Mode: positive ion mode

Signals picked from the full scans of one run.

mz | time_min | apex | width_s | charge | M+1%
274.175 | 2.77 | 2.1e1 | 3 | - | -
343.212 | 2.78 | 9.1e0 | 3 | - | -
130.969 | 2.80 | 3.3e1 | 17 | - | -
346.202 | 2.80 | 1.2e1 | 5 | - | -
158.966 | 2.81 | 4.5e1 | 3 | - | -
100.507 | 2.81 | 7.1e0 | 4 | - | -
113.966 | 2.82 | 4.9e1 | 28 | - | -
142.968 | 2.82 | 1.1e1 | 4 | - | -
186.958 | 2.82 | 1.6e1 | 7 | - | -
474.219 | 2.83 | 1.1e1 | 5 | - | -
138.060 | 2.83 | 8.1e0 | 2 | - | -
158.962 | 2.84 | 4.8e1 | 4 | - | -
157.134 | 2.85 | 1.2e1 | 2 | - | -
185.986 | 2.85 | 7.4e0 | 4 | - | -
401.204 | 2.88 | 1.7e1 | 3 | 1 | 42
363.154 | 2.89 | 1.4e1 | 5 | - | -
110.018 | 2.91 | 9.1e0 | 2 | - | -
107.073 | 2.91 | 8.1e0 | 5 | - | -
112.962 | 2.91 | 7.1e0 | 7 | - | -
335.114 | 2.92 | 5.0e1 | 5 | - | -
114.973 | 2.92 | 8.9e0 | 7 | - | -
314.184 | 2.93 | 3.3e1 | 3 | - | -
155.001 | 2.95 | 2.5e1 | 4 | - | -
111.983 | 2.95 | 9.1e0 | 4 | - | -
417.236 | 2.95 | 9.0e0 | 3 | - | -
102.093 | 2.96 | 2.5e1 | 22 | - | -
143.966 | 3.00 | 9.1e0 | 6 | - | -
113.968 | 3.03 | 4.5e1 | 5 | - | -
320.179 | 3.03 | 1.8e1 | 4 | - | -
146.063 | 3.04 | 8.0e0 | 3 | - | -
113.965 | 3.05 | 4.9e1 | 4 | - | -
158.964 | 3.06 | 4.7e1 | 11 | - | -
145.962 | 3.10 | 7.5e0 | 5 | - | -
116.075 | 3.12 | 1.4e1 | 5 | - | -
130.973 | 3.13 | 2.7e1 | 4 | - | -
186.965 | 3.14 | 1.5e1 | 2 | - | -
201.006 | 3.14 | 8.1e0 | 3 | - | -
459.208 | 3.16 | 7.1e0 | 3 | - | -
288.200 | 3.17 | 2.0e1 | 3 | - | -
112.962 | 3.17 | 9.1e0 | 6 | - | -
128.953 | 3.18 | 3.0e1 | 7 | - | -
185.989 | 3.18 | 1.0e1 | 3 | - | -
139.029 | 3.21 | 8.1e0 | 7 | - | -
483.048 | 3.22 | 5.6e1 | 3 | - | -
442.021 | 3.22 | 2.1e1 | 3 | - | -
158.004 | 3.23 | 1.1e1 | 8 | - | -
562.246 | 3.26 | 5.5e1 | 2 | - | -
166.088 | 3.26 | 1.1e1 | 4 | - | -
727.210 | 3.27 | 3.4e1 | 3 | - | -
342.218 | 3.27 | 1.5e1 | 3 | - | -
743.189 | 3.28 | 2.4e1 | 2 | - | -
185.984 | 3.28 | 1.3e1 | 3 | - | -
502.263 | 3.30 | 1.0e1 | 3 | - | -
130.970 | 3.31 | 2.8e1 | 11 | - | -
102.094 | 3.31 | 1.9e1 | 7 | - | -
231.054 | 3.32 | 8.1e0 | 3 | - | -
158.965 | 3.32 | 4.9e1 | 9 | - | -
383.102 | 3.32 | 2.2e1 | 3 | - | -
186.959 | 3.32 | 1.9e1 | 6 | - | -
513.290 | 3.32 | 7.1e0 | 3 | - | -
757.224 | 3.33 | 3.9e1 | 4 | - | -
114.970 | 3.33 | 8.1e0 | 4 | - | -
128.958 | 3.34 | 3.1e1 | 6 | - | -
115.967 | 3.37 | 1.1e1 | 2 | - | -
145.090 | 3.38 | 1.9e1 | 4 | - | -
347.141 | 3.38 | 1.4e1 | 3 | - | -
599.158 | 3.40 | 4.2e1 | 5 | - | -
155.002 | 3.40 | 2.0e1 | 6 | - | -
333.149 | 3.40 | 9.5e0 | 3 | - | -
113.965 | 3.41 | 4.7e1 | 6 | - | -
128.954 | 3.41 | 3.1e1 | 3 | - | -
259.117 | 3.41 | 2.1e1 | 3 | - | -
743.205 | 3.43 | 1.7e1 | 4 | - | -
418.221 | 3.43 | 1.1e1 | 2 | - | -
130.970 | 3.45 | 2.6e1 | 2 | - | -
111.022 | 3.45 | 2.5e1 | 19 | - | -
102.095 | 3.45 | 2.3e1 | 7 | - | -
139.970 | 3.45 | 8.5e0 | 4 | - | -
113.967 | 3.46 | 5.5e1 | 28 | 1 | 11
787.230 | 3.46 | 3.8e1 | 4 | - | -
112.016 | 3.46 | 7.1e0 | 5 | - | -
186.963 | 3.47 | 1.7e1 | 5 | - | -
727.200 | 3.47 | 1.6e1 | 3 | - | -
110.018 | 3.48 | 8.1e0 | 3 | - | -
115.970 | 3.48 | 9.9e0 | 5 | - | -
728.182 | 3.48 | 8.1e0 | 5 | - | -
438.171 | 3.53 | 1.2e1 | 4 | - | -
457.105 | 3.53 | 2.4e1 | 4 | - | -
117.093 | 3.55 | 4.2e1 | 3 | - | -
743.206 | 3.55 | 4.2e1 | 4 | - | -
703.205 | 3.55 | 3.0e1 | 2 | - | -
110.019 | 3.56 | 8.1e0 | 4 | - | -
128.953 | 3.57 | 2.2e1 | 3 | - | -
193.144 | 3.57 | 1.3e1 | 3 | - | -
597.149 | 3.59 | 4.1e1 | 5 | - | -
609.101 | 3.59 | 2.9e1 | 4 | - | -
693.070 | 3.59 | 2.6e1 | 4 | - | -
1215.205 | 3.60 | 4.7e1 | 3 | - | -
634.057 | 3.60 | 3.9e1 | 2 | - | -
603.133 | 3.60 | 3.6e1 | 3 | - | -
